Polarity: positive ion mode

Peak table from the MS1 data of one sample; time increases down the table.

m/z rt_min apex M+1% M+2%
931.500 17.02 2.8e1 - -
401.940 17.02 1.6e1 - -
519.464 17.02 1.5e1 - -
601.541 17.03 3.3e1 - -
765.476 17.03 2.0e1 - -
664.678 17.04 5.3e1 - -
568.579 17.04 5.1e1 - -
623.629 17.04 3.6e1 - -
656.600 17.04 3.2e1 - -
700.668 17.04 3.0e1 - -
625.504 17.04 2.0e1 - -
619.440 17.04 1.9e1 - -
539.515 17.04 1.9e1 - -
621.428 17.05 3.8e1 - -
821.530 17.05 3.0e1 - -
240.230 17.05 2.9e1 - -
699.656 17.05 2.4e1 - -
597.486 17.05 2.3e1 - -
545.466 17.05 2.0e1 - -
511.507 17.05 1.8e1 - -
485.353 17.05 1.4e1 - -
613.494 17.06 5.8e1 - -
593.405 17.06 4.3e1 - -
229.201 17.06 2.6e1 - -
1066.572 17.06 5.0e1 58 -
649.641 17.06 4.1e1 - -
539.533 17.06 3.5e1 - -
186.148 17.06 2.8e1 - -
1095.511 17.06 2.4e1 - -
471.338 17.06 2.1e1 - -
304.303 17.06 1.8e1 - -
595.584 17.07 5.5e1 - -
1028.547 17.07 4.8e1 - -
928.558 17.07 3.1e1 67 -
427.286 17.07 2.5e1 - -
780.499 17.07 2.4e1 - -
731.617 17.07 1.6e1 - -
622.436 17.07 1.5e1 - -
430.909 17.08 3.7e1 - -
684.644 17.08 3.3e1 - -
625.528 17.08 2.3e1 - -
995.543 17.08 2.2e1 - -
556.459 17.08 1.6e1 - -
688.649 17.09 5.8e1 - -
672.639 17.09 5.1e1 - -
609.610 17.09 4.8e1 - -
628.565 17.09 4.1e1 - -
655.576 17.09 3.1e1 - -
728.683 17.09 2.9e1 - -
712.676 17.09 2.9e1 - -
570.484 17.09 2.7e1 - -
304.976 17.09 2.6e1 - -
569.463 17.09 2.1e1 - -
273.166 17.10 6.0e1 20 -
522.496 17.10 4.8e1 - -
637.640 17.10 4.8e1 - -
536.516 17.10 4.6e1 - -
647.618 17.10 4.3e1 - -
714.678 17.10 3.2e1 - -
229.142 17.10 3.0e1 - -
525.511 17.10 2.5e1 - -
518.461 17.10 2.5e1 - -
887.464 17.10 2.3e1 - -
888.518 17.10 2.2e1 - -
744.743 17.10 2.1e1 - -
509.468 17.10 2.1e1 - -
701.672 17.10 2.1e1 - -
547.499 17.10 2.0e1 - -
967.537 17.10 1.8e1 - -
1127.460 17.10 1.7e1 - -
557.576 17.10 1.4e1 - -
658.612 17.11 5.8e1 - -
526.531 17.11 4.7e1 - -
639.660 17.11 4.5e1 - -
574.519 17.11 3.8e1 - -
535.492 17.11 3.8e1 - -
715.677 17.11 2.4e1 - -
1001.511 17.11 2.2e1 - -
617.563 17.12 5.2e1 - -
682.639 17.12 4.6e1 - -
642.582 17.12 4.4e1 - -
631.581 17.12 4.3e1 - -
510.489 17.12 3.6e1 - -
689.663 17.12 3.4e1 - -
586.525 17.12 3.4e1 - -
584.598 17.12 3.3e1 - -
687.662 17.12 2.6e1 - -
671.623 17.12 2.4e1 - -
500.509 17.12 1.6e1 - -
538.530 17.12 6.1e1 - -
443.328 17.12 5.9e1 - -
704.689 17.12 4.9e1 - -
614.541 17.12 4.7e1 - -
546.500 17.12 4.2e1 - -
663.650 17.12 4.1e1 - -
549.500 17.12 3.8e1 - -
553.555 17.12 3.8e1 - -
464.377 17.12 3.8e1 - -
615.549 17.12 3.7e1 - -
469.922 17.12 3.5e1 - -
362.922 17.12 3.4e1 - -
679.695 17.12 3.2e1 - -
612.528 17.12 2.6e1 - -
519.458 17.12 2.0e1 - -
486.503 17.12 1.8e1 - -
867.428 17.12 1.8e1 - -
603.408 17.12 1.3e1 - -
565.539 17.13 4.6e1 - -
859.600 17.13 4.3e1 - -
560.516 17.13 4.2e1 - -
537.514 17.13 3.4e1 - -
494.466 17.13 2.8e1 - -
730.719 17.13 2.8e1 - -
521.485 17.13 2.6e1 - -
685.642 17.13 2.3e1 - -
197.977 17.13 2.1e1 - -
217.104 17.13 2.0e1 - -
894.479 17.14 5.4e1 - -
600.551 17.14 5.3e1 - -
702.680 17.14 5.3e1 - -
647.625 17.14 5.1e1 - -
548.518 17.14 5.0e1 - -
665.665 17.14 4.3e1 - -
730.694 17.14 3.4e1 - -
182.194 17.14 3.4e1 - -
718.707 17.14 3.4e1 - -
831.575 17.14 2.3e1 - -
762.746 17.14 2.0e1 - -
385.294 17.14 1.7e1 - -
579.553 17.15 6.1e1 - -
619.592 17.15 5.4e1 - -
524.512 17.15 5.4e1 - -
555.567 17.15 2.8e1 - -
573.511 17.15 2.7e1 - -
511.494 17.15 2.3e1 - -
480.447 17.15 2.2e1 - -
495.459 17.15 1.9e1 - -
365.888 17.15 1.9e1 - -
304.305 17.15 1.4e1 - -
540.550 17.16 5.1e1 - -
536.520 17.16 4.8e1 - -
673.642 17.16 3.7e1 - -
714.690 17.16 3.7e1 - -
665.675 17.16 3.2e1 - -
492.438 17.16 2.0e1 - -
827.420 17.16 2.0e1 - -
609.599 17.17 5.9e1 - -
536.509 17.17 5.6e1 - -
659.619 17.17 4.1e1 - -
559.492 17.17 2.5e1 - -
450.374 17.17 1.9e1 - -
569.453 17.17 1.9e1 - -
705.831 17.17 1.6e1 - -
688.662 17.17 5.9e1 - -
690.672 17.17 5.9e1 - -
621.615 17.17 5.7e1 - -
732.728 17.17 3.4e1 - -
575.411 17.17 3.1e1 - -
471.328 17.17 2.1e1 - -
197.973 17.17 2.0e1 - -
559.386 17.17 1.6e1 - -
692.692 17.18 5.9e1 - -
704.696 17.18 5.2e1 - -
603.555 17.18 5.1e1 - -
631.591 17.18 4.9e1 - -
577.547 17.18 4.6e1 - -
657.603 17.18 3.9e1 - -
182.189 17.18 3.6e1 - -
542.555 17.18 3.0e1 - -
697.658 17.18 2.6e1 - -
506.463 17.18 2.1e1 - -
915.459 17.18 2.1e1 - -
605.570 17.19 5.8e1 - -
642.591 17.19 4.9e1 - -
535.492 17.19 3.5e1 - -
669.603 17.19 3.3e1 - -
498.901 17.19 2.8e1 - -
557.472 17.19 1.8e1 - -
493.443 17.19 1.7e1 - -
589.541 17.20 4.6e1 - -
533.483 17.20 2.5e1 - -
507.468 17.20 2.1e1 - -
787.374 17.20 1.6e1 - -
593.576 17.21 5.6e1 - -
273.167 17.21 4.6e1 - -
531.384 17.21 4.5e1 - -
859.609 17.21 4.5e1 - -
583.596 17.21 4.2e1 - -
586.519 17.21 3.8e1 - -
556.580 17.21 3.6e1 - -
508.477 17.21 3.4e1 - -
513.517 17.21 1.5e1 - -
745.735 17.21 1.3e1 - -
591.558 17.22 6.0e1 - -
581.572 17.22 5.5e1 - -
649.646 17.22 5.4e1 - -
617.577 17.22 4.6e1 - -
615.557 17.22 4.4e1 - -
597.612 17.22 4.3e1 - -
488.367 17.22 2.0e1 - -
666.819 17.22 1.9e1 - -
508.948 17.22 1.5e1 - -
643.586 17.23 4.6e1 - -
629.565 17.23 4.0e1 - -
627.554 17.23 3.5e1 - -
673.629 17.23 3.3e1 - -
532.488 17.23 3.3e1 - -
523.492 17.23 3.0e1 - -
527.537 17.23 2.1e1 - -
524.515 17.23 6.1e1 - -
548.512 17.23 4.9e1 - -
521.473 17.23 4.0e1 - -
575.409 17.23 3.3e1 - -
977.760 17.23 1.3e1 - -
577.540 17.24 5.0e1 - -
700.662 17.24 4.6e1 - -
420.322 17.24 4.6e1 - -
707.672 17.24 3.6e1 - -
766.733 17.24 2.6e1 - -
537.905 17.24 2.4e1 - -
427.297 17.24 1.9e1 - -
383.272 17.24 1.6e1 - -
637.640 17.25 4.8e1 - -
600.543 17.25 4.6e1 - -
549.513 17.25 3.8e1 - -
229.144 17.25 3.5e1 - -
401.938 17.25 3.1e1 - -
710.501 17.25 2.2e1 - -
102.088 17.25 2.2e1 - -
492.454 17.25 1.8e1 - -
359.232 17.25 1.5e1 - -
505.434 17.25 1.3e1 - -
631.582 17.26 5.5e1 - -
510.490 17.26 3.9e1 - -
675.660 17.26 3.5e1 - -
701.677 17.26 2.8e1 - -
541.557 17.26 2.4e1 - -
506.468 17.26 2.2e1 - -
620.433 17.26 1.6e1 - -
595.593 17.27 6.1e1 - -
413.268 17.27 5.8e1 - -
522.502 17.27 4.5e1 - -
520.476 17.27 3.4e1 - -
747.514 17.27 3.2e1 - -
853.451 17.27 2.9e1 - -
717.710 17.27 2.6e1 - -
197.979 17.27 2.1e1 - -
758.629 17.27 1.4e1 - -
621.603 17.28 5.7e1 - -
747.528 17.28 3.2e1 - -
802.769 17.28 2.2e1 - -
603.562 17.28 4.8e1 - -
686.654 17.28 4.7e1 57 -
677.663 17.28 4.4e1 - -
556.572 17.28 3.6e1 - -
657.604 17.28 3.2e1 - -
182.193 17.28 2.9e1 - -
498.496 17.28 2.8e1 - -
746.738 17.28 2.4e1 - -
794.588 17.28 1.9e1 - -
504.451 17.28 1.7e1 - -
170.096 17.28 1.3e1 - -
651.657 17.29 4.9e1 - -
661.640 17.29 4.8e1 - -
742.498 17.29 4.7e1 64 -
698.648 17.29 4.3e1 - -
625.637 17.29 3.7e1 - -
537.922 17.29 2.6e1 - -
484.478 17.29 2.1e1 - -
705.838 17.29 1.3e1 - -
684.624 17.30 4.6e1 - -
355.280 17.30 4.6e1 - -
626.564 17.30 3.9e1 - -
558.503 17.30 3.4e1 - -
569.580 17.30 3.3e1 - -
566.885 17.30 2.7e1 - -
773.792 17.30 2.3e1 - -
700.646 17.31 5.2e1 - -
642.582 17.31 4.7e1 - -
625.647 17.31 3.2e1 - -
103.957 17.31 2.2e1 - -
124.090 17.31 1.6e1 - -
628.570 17.32 5.6e1 - -
591.554 17.32 5.3e1 - -
708.705 17.32 4.5e1 - -
401.943 17.32 3.0e1 - -
573.514 17.32 2.8e1 - -
326.879 17.32 2.4e1 - -
391.290 17.32 1.5e1 - -
505.449 17.32 1.4e1 - -
629.572 17.33 5.3e1 - -
422.335 17.33 4.7e1 - -
498.903 17.33 3.9e1 - -
655.601 17.33 3.4e1 - -
401.935 17.33 3.3e1 - -
853.465 17.33 2.8e1 - -
540.542 17.34 6.1e1 - -
647.623 17.34 5.5e1 - -
586.534 17.34 3.6e1 - -
182.189 17.34 3.0e1 - -
521.488 17.34 2.5e1 - -
639.542 17.34 2.1e1 - -
362.926 17.34 5.2e1 - -
642.591 17.34 5.0e1 - -
443.336 17.34 4.7e1 - -
512.518 17.34 4.3e1 - -
531.380 17.34 4.2e1 - -
691.673 17.34 4.2e1 - -
793.590 17.34 4.1e1 - -
444.343 17.34 2.3e1 - -
634.872 17.34 2.2e1 - -
841.796 17.34 2.1e1 - -
554.550 17.35 5.6e1 - -
659.616 17.35 4.6e1 - -
577.545 17.35 3.8e1 - -
575.409 17.35 3.3e1 - -
197.973 17.35 2.6e1 - -
774.758 17.35 2.2e1 - -
560.508 17.36 4.5e1 - -
644.505 17.36 3.7e1 - -
535.490 17.36 3.6e1 - -
584.600 17.36 3.4e1 - -
766.729 17.36 2.3e1 - -
533.483 17.36 2.1e1 - -
617.563 17.37 5.7e1 - -
595.590 17.37 5.4e1 - -
419.317 17.37 4.9e1 - -
615.557 17.37 4.9e1 - -
671.618 17.37 4.3e1 - -
442.303 17.37 4.1e1 - -
673.889 17.37 1.9e1 - -
893.497 17.37 1.7e1 - -
645.608 17.38 4.2e1 - -
570.582 17.38 4.2e1 - -
684.635 17.38 4.0e1 - -
561.505 17.38 3.4e1 - -
547.494 17.38 3.1e1 - -
838.813 17.38 1.6e1 - -
599.521 17.39 3.7e1 - -
575.533 17.39 3.6e1 - -
182.191 17.39 3.3e1 - -
528.549 17.39 2.6e1 - -
523.487 17.39 2.4e1 - -
704.688 17.39 5.8e1 - -
637.625 17.39 5.7e1 - -
668.605 17.39 4.7e1 - -
589.539 17.39 4.3e1 - -
628.581 17.39 4.2e1 - -
669.599 17.39 3.7e1 - -
455.317 17.39 3.3e1 - -
545.472 17.39 2.4e1 - -
703.563 17.39 1.9e1 - -
811.489 17.39 1.8e1 - -
331.207 17.39 1.3e1 - -
456.308 17.39 1.2e1 - -
635.619 17.40 5.8e1 - -
510.502 17.40 4.1e1 - -
641.584 17.40 3.6e1 - -
572.508 17.40 3.1e1 - -
685.196 17.40 2.9e1 - -
686.204 17.40 2.9e1 - -
537.913 17.40 2.6e1 - -
556.586 17.40 2.5e1 - -
657.598 17.41 4.7e1 - -
522.499 17.41 4.3e1 - -
698.215 17.41 3.7e1 62 -
539.526 17.41 3.7e1 - -
215.126 17.41 3.3e1 - -
613.550 17.41 2.9e1 - -
508.939 17.41 1.8e1 - -
644.896 17.41 1.2e1 - -
574.525 17.42 5.8e1 - -
593.569 17.42 5.3e1 - -
588.535 17.42 4.5e1 - -
671.612 17.42 3.8e1 - -
559.494 17.42 2.8e1 - -
528.539 17.42 2.3e1 - -
557.474 17.42 2.3e1 - -
457.325 17.42 2.1e1 - -
102.091 17.42 1.4e1 - -
688.659 17.43 6.2e1 - -
524.515 17.43 5.3e1 - -
567.564 17.43 4.7e1 - -
702.865 17.43 2.3e1 - -
605.892 17.43 2.2e1 - -
513.505 17.43 1.8e1 - -
112.088 17.43 1.7e1 - -
538.532 17.44 5.8e1 - -
498.906 17.44 4.3e1 - -
684.198 17.44 4.2e1 - -
553.544 17.44 3.7e1 - -
775.543 17.44 3.1e1 - -
561.514 17.44 2.7e1 - -
611.522 17.44 2.1e1 - -
507.452 17.44 1.9e1 - -
534.497 17.45 4.2e1 - -
587.523 17.45 3.5e1 - -
598.615 17.45 3.4e1 - -
525.516 17.45 3.3e1 - -
555.566 17.45 2.2e1 - -
